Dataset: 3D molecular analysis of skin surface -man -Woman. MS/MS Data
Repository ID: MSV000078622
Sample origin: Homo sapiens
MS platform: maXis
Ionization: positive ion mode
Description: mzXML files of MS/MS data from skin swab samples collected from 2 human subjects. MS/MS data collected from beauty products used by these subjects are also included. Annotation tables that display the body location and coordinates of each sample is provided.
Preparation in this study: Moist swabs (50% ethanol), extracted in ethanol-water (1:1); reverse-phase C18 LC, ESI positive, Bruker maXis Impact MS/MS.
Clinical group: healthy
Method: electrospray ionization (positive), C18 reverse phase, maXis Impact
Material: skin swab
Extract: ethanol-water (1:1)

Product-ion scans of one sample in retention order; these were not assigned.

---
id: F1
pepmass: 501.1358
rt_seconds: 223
peak_list:
  117.057: 217
  124.042: 233
  125.879: 182
  147.046: 171
  165.094: 182
  203.082: 225
  235.095: 174
  265.143: 213
  293.204: 198
  316.108: 174
  323.228: 209
  328.119: 174
  349.001: 174
  378.960: 190
  398.176: 267
  427.229: 205
  439.107: 182
  441.151: 1000
  442.153: 267
  443.308: 194
  459.180: 178
  499.249: 190

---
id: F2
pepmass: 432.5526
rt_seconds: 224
peak_list:
  127.078: 776
  141.066: 776
  149.095: 845
  167.069: 1000
  203.063: 638
  205.098: 845
  207.132: 845
  213.114: 793
  221.139: 983
  225.078: 811
  226.085: 759
  243.157: 862
  247.189: 914
  265.166: 689
  294.221: 689
  297.000: 689
  298.047: 689
  311.224: 707
  335.123: 811
  398.227: 759
  429.161: 793
  430.208: 879

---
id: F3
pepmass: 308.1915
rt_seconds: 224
peak_list:
  117.092: 968
  147.061: 640
  161.097: 672
  212.035: 1000
  217.131: 508
  220.020: 738
  231.043: 721
  238.074: 853
  246.217: 623
  247.077: 689
  248.088: 738
  249.114: 771
  249.139: 705
  256.110: 656
  263.212: 656
  273.191: 574
  289.186: 558
  291.196: 656
  292.120: 541
  293.210: 525
  305.167: 869
  306.210: 541

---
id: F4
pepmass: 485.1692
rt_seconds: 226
peak_list:
  91.073: 700
  133.086: 617
  137.062: 750
  144.077: 717
  176.946: 783
  188.104: 717
  199.995: 1000
  251.081: 617
  290.755: 700
  315.168: 767
  326.941: 850
  328.097: 817
  336.210: 767
  344.245: 650
  364.004: 633
  373.315: 733
  375.178: 767
  427.201: 684
  441.450: 983
  482.269: 633
  483.152: 900
  483.371: 750

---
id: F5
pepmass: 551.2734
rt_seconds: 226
peak_list:
  153.047: 447
  163.078: 420
  189.053: 447
  207.112: 366
  220.167: 357
  251.125: 527
  260.083: 438
  286.121: 366
  292.988: 420
  310.025: 473
  321.167: 411
  340.926: 473
  410.653: 589
  432.167: 428
  442.153: 402
  502.679: 455
  511.902: 544
  526.987: 411
  538.317: 402
  543.630: 464
  549.316: 1000
  551.266: 402

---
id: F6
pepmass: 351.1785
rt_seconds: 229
peak_list:
  148.028: 490
  153.119: 531
  200.057: 398
  209.084: 459
  210.124: 469
  218.184: 469
  227.890: 623
  239.143: 480
  271.168: 429
  279.073: 480
  280.961: 429
  292.079: 408
  293.128: 500
  294.827: 510
  296.219: 388
  305.069: 531
  308.153: 449
  315.154: 480
  328.108: 398
  331.251: 439
  349.168: 357
  349.200: 1000

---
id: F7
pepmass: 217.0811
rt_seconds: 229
peak_list:
  96.896: 467
  125.094: 700
  148.081: 866
  169.125: 183
  177.012: 733
  179.979: 550
  184.992: 1000
  188.175: 100
  193.005: 750
  194.004: 783

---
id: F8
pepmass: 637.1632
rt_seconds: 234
peak_list:
  193.090: 571
  210.043: 468
  213.039: 533
  219.099: 481
  224.013: 507
  232.967: 702
  233.143: 610
  243.017: 546
  243.157: 520
  250.104: 624
  267.110: 481
  320.090: 520
  337.210: 468
  381.195: 727
  460.939: 468
  484.131: 468
  518.206: 468
  548.880: 520
  576.220: 494
  605.242: 468
  635.216: 793
  635.228: 1000

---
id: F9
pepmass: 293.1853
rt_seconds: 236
peak_list:
  102.092: 474
  105.046: 695
  142.127: 558
  158.125: 621
  160.135: 1000
  161.136: 484
  189.025: 516
  201.003: 569
  215.010: 526
  221.154: 495
  222.069: 442
  249.780: 421
  251.926: 421
  254.132: 653
  270.235: 421
  271.092: 600
  273.213: 484
  274.240: 474
  275.203: 463
  281.925: 484
  291.199: 463
  291.241: 463

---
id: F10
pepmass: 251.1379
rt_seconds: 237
peak_list:
  120.080: 635
  131.005: 540
  135.081: 667
  148.995: 667
  159.025: 762
  163.042: 492
  163.981: 1000
  173.068: 698
  176.065: 476
  188.831: 651
  191.049: 651
  203.073: 635
  204.076: 667
  210.222: 603
  211.245: 873
  212.003: 651
  225.042: 730
  232.105: 508
  233.152: 460
  241.101: 794
  247.117: 572
  249.117: 858

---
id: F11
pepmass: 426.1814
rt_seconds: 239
peak_list:
  91.065: 640
  143.111: 886
  150.964: 590
  168.073: 1000
  181.083: 689
  191.146: 492
  230.079: 853
  247.906: 754
  277.098: 984
  319.101: 738
  352.217: 607
  364.341: 590
  365.652: 738
  389.068: 951
  390.234: 623
  395.136: 902
  399.722: 558
  400.064: 721
  407.236: 787
  409.210: 492
  423.228: 607
  424.228: 590

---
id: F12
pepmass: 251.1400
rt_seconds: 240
peak_list:
  83.107: 746
  106.958: 791
  141.052: 627
  153.131: 657
  154.993: 597
  157.036: 522
  158.972: 671
  165.028: 642
  168.042: 701
  169.983: 552
  174.009: 522
  191.146: 686
  199.103: 701
  205.089: 701
  207.103: 537
  220.093: 1000
  229.111: 791
  230.937: 448
  231.182: 537
  232.084: 671
  234.150: 537
  249.104: 492
